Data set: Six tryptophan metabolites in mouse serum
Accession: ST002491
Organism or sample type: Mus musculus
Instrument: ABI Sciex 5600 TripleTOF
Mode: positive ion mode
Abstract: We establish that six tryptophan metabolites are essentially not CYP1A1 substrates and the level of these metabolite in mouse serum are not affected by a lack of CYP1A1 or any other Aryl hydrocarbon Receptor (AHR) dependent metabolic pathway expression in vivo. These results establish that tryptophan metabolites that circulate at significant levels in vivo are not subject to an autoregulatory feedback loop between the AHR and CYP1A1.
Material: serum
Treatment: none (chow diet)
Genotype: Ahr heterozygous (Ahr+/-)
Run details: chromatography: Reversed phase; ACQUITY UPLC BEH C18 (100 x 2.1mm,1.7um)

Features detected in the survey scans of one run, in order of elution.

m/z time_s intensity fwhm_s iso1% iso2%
804.621 932 4.3e2 31 - -
78.999 932 2.9e2 18 - -
533.356 935 9.2e2 36 - -
910.526 935 8.9e2 34 - -
706.588 935 8.5e2 21 - -
608.390 935 6.7e2 23 - -
808.582 935 6.1e2 54 - -
385.835 935 5.8e2 75 - -
441.281 935 5.5e2 26 - -
606.391 935 5.1e2 16 - -
770.567 935 4.4e2 21 - -
864.640 935 4.3e2 26 - -
383.327 935 3.8e2 18 - -
143.959 935 3.8e2 21 - -
698.972 935 3.7e2 36 - -
476.312 935 3.6e2 21 - -
900.524 935 3.3e2 16 - -
100.956 935 2.4e2 16 - -
678.437 938 9.8e2 13 - -
791.559 938 6.6e2 96 - -
310.311 938 6.2e2 16 - -
925.708 938 4.7e2 57 - -
90.507 938 1.7e2 21 - -
676.418 940 8.6e2 10 - -
408.350 940 7.2e2 28 - -
427.321 940 5.7e2 21 - -
730.535 940 3.7e2 13 - -
794.597 940 3.5e2 10 - -
570.282 943 9.9e2 23 - -
473.343 943 7.0e2 16 - -
309.131 943 6.7e2 60 - -
728.559 943 5.7e2 62 - -
391.333 945 6.7e2 60 - -
816.575 945 5.9e2 8 - -
517.370 945 4.7e2 10 - -
363.309 945 4.4e2 10 - -
424.362 945 4.2e2 16 - -
886.544 945 3.8e2 13 - -
812.523 948 7.5e2 13 - -
289.650 951 6.0e2 13 - -
314.032 953 9.1e2 10 - -
696.458 956 7.7e2 18 - -
868.550 956 4.3e2 26 - -
126.961 958 7.8e2 246 - -
467.374 961 5.7e2 18 - -
84.994 961 4.9e2 184 - -
60.044 961 4.5e2 218 - -
99.969 961 3.2e2 39 - -
729.587 964 7.5e2 13 - -
801.673 964 4.4e2 34 - -
426.819 964 3.7e2 34 - -
391.333 966 7.7e2 54 - -
703.459 966 3.2e2 16 - -
243.886 966 2.7e2 16 - -
383.329 969 8.6e2 10 - -
707.595 969 5.6e2 23 - -
868.527 969 5.1e2 18 - -
686.902 969 5.1e2 26 - -
676.451 969 3.2e2 10 - -
790.570 971 7.6e2 36 - -
436.807 971 4.9e2 44 - -
756.581 971 4.6e2 18 - -
926.711 971 4.4e2 23 - -
762.503 971 3.9e2 39 - -
802.535 974 9.2e2 18 63 -
774.621 974 7.0e2 28 - -
725.556 974 5.7e2 26 - -
399.845 974 5.3e2 34 - -
869.542 974 5.2e2 18 - -
400.772 974 4.5e2 26 - -
441.212 974 4.3e2 13 - -
293.285 974 3.8e2 26 - -
394.259 974 2.5e2 13 - -
311.295 976 9.2e2 28 - -
822.558 976 7.7e2 34 - -
860.604 976 5.3e2 18 - -
797.623 976 5.1e2 49 - -
613.400 976 3.7e2 13 - -
935.581 976 2.9e2 13 - -
827.537 979 1.1e3 39 - -
367.336 979 8.5e2 60 - -
927.723 979 6.3e2 21 - -
864.643 979 6.2e2 21 - -
413.785 979 6.2e2 67 - -
663.451 979 4.7e2 34 - -
746.566 979 4.5e2 16 - -
858.589 979 4.3e2 26 - -
353.801 979 4.2e2 34 - -
829.566 979 4.0e2 23 - -
612.607 979 3.8e2 39 - -
502.332 979 3.7e2 23 - -
761.587 982 8.0e2 26 - -
393.756 982 5.4e2 31 - -
824.573 982 5.0e2 23 - -
861.620 982 5.0e2 28 - -
817.575 982 4.6e2 18 - -
184.073 982 4.0e2 34 - -
641.511 982 3.9e2 26 - -
621.301 982 3.9e2 18 - -
731.578 984 1.0e3 31 - -
770.598 984 9.3e2 18 - -
822.603 984 7.9e2 16 - -
837.671 984 7.7e2 28 - -
526.309 984 7.0e2 18 - -
309.279 984 6.9e2 13 - -
291.267 984 6.6e2 10 - -
878.548 984 6.5e2 26 - -
488.307 984 6.1e2 13 - -
509.378 984 6.0e2 16 - -
544.341 984 5.6e2 26 - -
686.440 984 5.6e2 47 - -
400.340 984 5.5e2 36 - -
872.946 984 5.3e2 21 - -
688.556 984 5.2e2 41 - -
434.770 984 5.1e2 49 - -
663.492 984 4.9e2 21 - -
435.772 984 3.5e2 36 - -
687.400 984 3.2e2 39 - -
312.297 984 2.6e2 23 - -
85.941 984 2.5e2 44 - -
414.286 987 4.6e2 49 - -
794.686 987 4.3e2 57 - -
826.586 987 2.7e2 18 - -
217.105 987 2.2e2 34 - -
828.548 989 6.1e2 26 - -
664.424 989 6.0e2 18 - -
649.420 989 4.6e2 26 - -
705.473 989 3.7e2 16 - -
368.340 989 3.1e2 41 - -
379.314 989 2.4e2 16 - -
828.626 992 3.9e2 31 - -
662.438 992 3.4e2 31 - -
226.181 992 2.2e2 28 - -
478.329 995 3.7e2 39 - -
562.381 995 2.7e2 16 - -
372.309 997 4.4e2 26 - -
281.246 997 3.2e2 13 - -
809.644 1002 6.0e2 18 - -
351.288 1002 4.6e2 23 - -
619.436 1002 4.2e2 18 - -
487.302 1002 3.9e2 18 - -
608.388 1002 2.7e2 16 - -
341.166 1005 8.4e2 10 - -
868.535 1005 7.0e2 21 - -
575.411 1005 5.7e2 18 - -
840.632 1005 5.6e2 28 56 -
847.549 1005 5.4e2 13 - -
798.566 1005 5.1e2 78 - -
848.555 1005 4.7e2 21 - -
821.645 1005 3.8e2 21 - -
822.571 1008 1.0e3 31 - -
730.537 1008 8.8e2 36 - -
531.385 1008 7.6e2 21 - -
935.590 1008 5.9e2 36 - -
812.538 1008 5.7e2 36 - -
326.305 1008 5.1e2 13 - -
762.516 1008 5.0e2 18 - -
776.541 1008 4.9e2 31 - -
311.257 1008 4.8e2 16 - -
844.542 1008 4.5e2 18 70 -
767.658 1008 4.5e2 39 - -
615.494 1008 3.7e2 49 - -
648.425 1008 3.0e2 26 - -
659.518 1008 2.9e2 21 - -
820.544 1008 2.8e2 39 - -
872.567 1008 2.6e2 21 - -
664.498 1008 2.6e2 28 - -
438.379 1010 1.1e3 21 - -
482.404 1010 1.1e3 21 26 -
394.350 1010 8.7e2 21 - -
377.326 1010 6.9e2 18 - -
782.575 1010 6.2e2 18 - -
786.110 1010 4.2e2 16 - -
792.665 1010 4.1e2 28 - -
583.329 1010 4.1e2 26 - -
737.558 1010 4.0e2 26 - -
866.576 1010 3.6e2 21 - -
721.584 1010 3.6e2 36 - -
469.362 1010 3.3e2 28 - -
807.623 1010 3.2e2 31 - -
900.695 1010 2.7e2 26 - -
702.468 1013 7.2e2 31 71 -
336.327 1015 8.0e2 13 - -
674.433 1015 3.0e2 36 - -
341.305 1018 1.1e3 18 - -
359.316 1018 8.8e2 23 39 -
772.549 1018 8.6e2 41 54 -
422.384 1018 7.8e2 18 - -
911.525 1018 6.5e2 26 - -
510.435 1018 5.0e2 13 - -
403.314 1018 4.7e2 73 65 -
476.313 1018 3.4e2 13 - -
617.510 1018 2.6e2 23 - -
457.350 1018 2.4e2 13 - -
716.452 1021 8.1e2 13 - -
466.409 1021 8.0e2 18 - -
355.070 1021 7.7e2 21 - -
603.292 1021 7.0e2 13 - -
421.352 1021 5.3e2 26 - -
698.436 1021 4.6e2 23 - -
478.328 1021 4.4e2 13 - -
533.360 1021 4.3e2 13 - -
871.560 1021 4.2e2 28 - -
551.501 1021 4.1e2 34 - -
678.467 1021 3.6e2 26 - -
967.729 1021 3.6e2 23 - -
763.509 1021 3.2e2 28 - -
775.568 1023 5.0e2 23 - -
544.339 1023 2.2e2 13 - -
943.721 1026 5.6e2 28 - -
770.560 1026 5.4e2 21 - -
665.520 1026 3.1e2 26 - -
819.592 1026 2.2e2 21 - -
731.541 1028 4.8e2 28 - -
762.512 1028 4.5e2 18 - -
844.614 1028 4.1e2 21 - -
864.568 1031 1.1e3 13 - -
122.096 1031 1.0e3 140 - -
785.623 1031 1.0e3 98 - -
783.572 1031 1.0e3 16 - -
755.541 1031 9.4e2 62 - -
781.588 1031 9.2e2 26 - -
901.711 1031 9.0e2 28 - -
441.210 1031 8.8e2 18 - -
796.540 1031 8.4e2 21 - -
857.580 1031 8.3e2 13 - -
399.344 1031 7.7e2 18 - -
900.696 1031 6.7e2 18 - -
213.110 1031 6.1e2 142 - -
729.596 1031 6.0e2 21 - -
764.648 1031 5.8e2 16 - -
627.533 1031 5.2e2 54 - -
687.486 1031 5.1e2 23 - -
745.593 1031 4.9e2 39 - -
859.584 1031 3.9e2 18 - -
283.263 1031 3.0e2 13 - -
319.161 1033 9.3e2 166 - -
833.580 1033 8.1e2 21 - -
603.535 1033 7.2e2 28 - -
797.626 1033 7.1e2 18 - -
353.156 1033 6.9e2 28 - -
583.321 1033 6.4e2 34 - -
725.553 1033 6.1e2 23 - -
195.102 1033 5.5e2 26 - -
738.545 1033 5.3e2 21 - -
850.579 1033 5.3e2 26 - -
228.196 1033 5.3e2 282 - -
320.165 1033 4.5e2 39 - -
108.081 1033 3.9e2 70 - -
803.608 1036 6.7e2 44 - -
828.554 1036 6.1e2 28 - -
942.711 1036 5.1e2 31 - -
872.937 1036 4.8e2 47 - -
643.526 1036 4.5e2 31 - -
729.559 1036 4.2e2 23 - -
601.333 1036 3.5e2 23 - -
820.554 1036 3.5e2 23 - -
789.540 1036 3.5e2 36 - -
693.454 1036 2.9e2 23 - -
521.343 1036 2.6e2 31 - -
678.436 1039 1.1e3 8 - -
723.538 1039 8.7e2 52 - -
326.154 1039 5.5e2 10 - -
665.506 1039 3.3e2 111 - -
374.933 1039 2.6e2 16 - -
766.653 1041 6.3e2 49 - -
888.645 1041 4.3e2 26 - -
677.458 1041 4.3e2 13 - -
431.317 1041 3.8e2 23 - -
510.278 1041 2.6e2 18 - -
308.144 1041 2.6e2 10 - -
379.243 1041 2.4e2 23 - -
463.377 1044 4.1e2 26 - -
648.422 1044 3.1e2 18 - -
838.559 1046 2.7e2 18 - -
401.341 1049 6.7e2 18 - -
770.580 1052 6.3e2 16 - -
866.583 1052 4.4e2 10 - -
854.632 1052 3.5e2 18 - -
765.557 1054 4.2e2 21 - -
429.319 1054 2.6e2 16 - -
90.506 1054 1.8e2 18 - -
427.252 1057 3.4e2 34 - -
393.295 1057 3.1e2 28 - -
351.283 1057 2.4e2 16 - -
467.243 1057 1.7e2 16 - -
812.781 1059 4.4e2 16 - -
768.555 1059 3.7e2 16 - -
763.512 1059 3.6e2 23 - -
740.636 1059 2.8e2 36 - -
892.581 1059 2.3e2 13 - -
398.257 1059 1.9e2 21 - -
282.279 1062 6.9e2 16 - -
343.194 1062 4.3e2 10 - -
837.658 1062 3.3e2 18 - -
870.549 1065 1.0e3 41 - -
724.542 1065 7.8e2 28 - -
663.453 1065 7.6e2 13 - -
878.544 1065 7.6e2 18 - -
848.655 1065 6.9e2 26 - -
814.564 1065 6.1e2 16 - -
746.596 1065 6.0e2 28 - -
432.239 1065 4.7e2 31 - -
829.549 1065 4.3e2 39 - -
744.480 1065 4.2e2 39 - -
806.631 1065 4.2e2 28 - -
740.561 1065 4.2e2 28 - -
476.314 1065 3.8e2 36 - -
936.591 1065 3.6e2 16 - -
392.286 1065 3.2e2 34 - -
78.999 1065 2.7e2 39 - -
773.539 1065 2.6e2 28 - -
869.539 1065 2.1e2 21 - -
761.588 1067 1.0e3 49 - -
776.567 1067 7.1e2 26 - -
705.586 1067 6.2e2 26 - -
799.566 1067 5.0e2 31 - -
728.555 1067 4.5e2 34 - -
506.360 1067 3.9e2 44 - -
817.637 1067 3.7e2 23 - -
765.640 1067 2.9e2 36 - -
838.160 1070 6.7e2 36 - -
817.574 1070 5.0e2 52 - -
871.552 1072 5.0e2 31 - -
98.961 1072 4.4e2 189 - -
878.610 1072 3.6e2 18 - -
730.466 1075 9.3e2 18 41 -
386.761 1075 7.9e2 10 - -
603.533 1075 4.1e2 44 - -
243.884 1075 3.5e2 98 - -
397.753 1075 2.8e2 23 - -
184.073 1077 5.8e2 44 - -
847.553 1077 5.6e2 34 - -
768.550 1077 4.1e2 16 - -
878.463 1077 3.7e2 13 - -
852.603 1077 3.5e2 23 - -
479.332 1077 2.6e2 26 - -
664.456 1080 8.2e2 31 - -
867.545 1080 6.8e2 13 - -
691.536 1080 4.3e2 18 - -
745.588 1083 5.1e2 23 - -
731.578 1085 1.1e3 18 - -
775.575 1085 1.0e3 13 - -
319.194 1085 9.1e2 16 - -
800.521 1085 8.7e2 16 - -
193.158 1085 8.0e2 13 - -
250.177 1085 8.0e2 57 - -
770.566 1085 6.9e2 26 - -
850.589 1085 6.5e2 78 - -
833.571 1085 6.3e2 23 - -
686.438 1085 5.8e2 28 - -
467.371 1085 5.5e2 88 - -
429.318 1085 3.6e2 18 - -
802.534 1088 1.1e3 16 54 -
775.565 1088 1.0e3 60 - -
341.162 1088 1.0e3 13 - -
823.632 1088 1.0e3 47 - -
352.170 1088 9.6e2 16 - -
207.174 1088 9.3e2 13 - -
185.153 1088 9.0e2 10 - -
776.550 1088 9.0e2 8 - -
770.589 1088 8.7e2 28 - -
179.142 1088 7.9e2 10 - -
685.435 1088 7.8e2 21 - -
789.537 1088 7.6e2 16 - -
898.233 1088 7.6e2 13 - -
628.433 1088 7.5e2 16 - -
747.571 1088 7.4e2 18 - -
199.169 1088 7.3e2 10 - -
853.652 1088 7.3e2 60 - -
899.692 1088 6.7e2 23 - -
796.549 1088 6.6e2 28 - -
171.137 1088 6.5e2 10 - -
551.502 1088 6.0e2 21 - -
605.549 1088 5.4e2 18 - -
165.127 1088 5.3e2 10 - -
125.131 1088 5.1e2 10 - -
266.172 1088 4.5e2 21 - -
689.504 1088 4.4e2 18 - -
762.551 1088 4.3e2 21 - -
335.169 1090 1.1e3 10 - -
828.547 1090 1.1e3 18 - -
925.706 1090 1.0e3 23 67 -
860.610 1090 9.7e2 18 57 -
577.516 1090 9.4e2 21 - -
426.997 1090 9.4e2 13 - -
437.092 1090 8.9e2 16 - -
848.651 1090 8.9e2 23 - -
407.346 1090 8.8e2 18 - -
841.590 1090 8.6e2 18 - -
844.540 1090 8.4e2 21 - -
871.885 1090 8.3e2 31 - -
829.674 1090 8.1e2 13 - -
770.605 1090 8.0e2 23 - -
752.561 1090 6.7e2 26 - -
688.559 1090 6.6e2 13 - -
520.338 1090 6.6e2 31 - -
627.532 1090 6.6e2 44 - -
906.563 1090 6.3e2 28 - -
413.266 1090 6.2e2 31 - -
